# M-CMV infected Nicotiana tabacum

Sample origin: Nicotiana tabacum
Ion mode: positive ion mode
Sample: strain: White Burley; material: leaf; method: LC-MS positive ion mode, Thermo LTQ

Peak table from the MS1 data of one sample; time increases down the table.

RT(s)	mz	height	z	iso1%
283	295.3	2.8e4	-	-
283	237.1	1.9e4	-	-
283	669.6	1.5e4	-	-
284	223.1	7.3e4	-	-
284	224.1	2.4e4	-	-
284	339.3	4.6e4	-	-
284	239.2	4.2e4	-	-
284	436.3	3.7e4	-	-
284	338.3	3.5e4	-	-
284	317.3	2.1e4	-	-
284	337.4	1.8e4	-	-
284	129.1	1.8e4	-	-
284	838.3	1.6e4	-	-
284	245.2	1.5e4	-	-
284	477.2	1.3e4	-	-
285	545.5	4.2e4	-	-
285	540.3	2.6e4	-	-
285	539.5	2.4e4	-	-
285	688.5	1.9e4	1	57
285	686.2	1.7e4	-	-
285	588.1	1.4e4	-	-
285	315.2	1.4e4	-	-
285	253.3	1.4e4	-	-
285	501.4	3.6e4	-	-
285	575.2	1.4e4	-	-
285	804.8	6.2e4	-	-
285	927.2	2.6e4	-	-
285	843.5	2.0e4	-	-
286	389.3	2.7e4	-	-
286	457.4	2.1e4	1	36
286	839.7	1.5e4	1	49
286	821.7	1.4e4	1	58
286	277.2	1.3e4	-	-
286	213.1	3.3e4	-	-
286	442.2	2.6e4	-	-
286	252.4	1.7e4	-	-
286	451.9	1.3e4	-	-
287	566.5	3.1e4	-	-
287	567.6	2.1e4	1	44
287	666.5	1.7e4	1	59
287	263.3	1.5e4	-	-
287	415.3	3.7e4	-	-
287	294.8	1.5e4	-	-
287	813.8	1.5e4	-	-
288	427.4	5.8e4	1	28
288	686.4	3.0e4	-	-
288	489.3	2.5e4	-	-
288	818.9	2.3e4	1	57
288	692.7	1.7e4	1	44
288	501.3	1.4e4	-	-
288	884.5	1.3e4	-	-
289	545.6	3.1e4	-	-
289	968.5	2.3e4	-	-
289	522.8	1.7e4	-	-
289	521.4	2.3e4	-	-
289	787.5	1.9e4	-	-
289	813.5	1.8e4	-	-
289	850.5	1.5e4	-	-
289	717.6	1.3e4	-	-
289	701.3	5.4e4	-	-
289	527.5	3.1e4	-	-
289	671.5	2.3e4	-	-
289	294.3	2.2e4	-	-
289	322.3	1.6e4	-	-
289	409.2	1.5e4	-	-
289	707.4	1.4e4	1	51
290	672.3	7.1e4	-	-
290	293.2	6.0e4	-	-
290	105.2	4.9e4	-	-
290	656.8	4.5e4	-	-
290	227.2	4.2e4	-	-
290	385.3	3.7e4	-	-
290	373.3	3.6e4	-	-
290	356.1	3.5e4	-	-
290	393.4	2.5e4	-	-
290	642.6	2.4e4	-	-
290	454.2	2.3e4	-	-
290	676.9	2.2e4	-	-
290	629.5	1.8e4	-	-
290	710.1	1.8e4	-	-
290	688.6	1.7e4	-	-
290	894.9	1.6e4	-	-
290	724.4	1.5e4	1	70
290	696.6	1.3e4	-	-
290	315.3	5.8e4	1	33
290	678.1	5.4e4	-	-
290	362.5	2.8e4	-	-
290	504.4	2.5e4	-	-
290	787.0	1.6e4	-	-
291	594.3	3.8e4	1	45
291	543.6	3.4e4	-	-
291	419.4	2.9e4	-	-
291	456.2	2.7e4	-	-
291	505.4	2.5e4	-	-
291	406.4	1.9e4	-	-
291	685.4	1.9e4	-	-
291	506.4	1.7e4	-	-
291	493.6	1.4e4	-	-
291	573.4	1.3e4	-	-
291	267.3	3.3e4	-	-
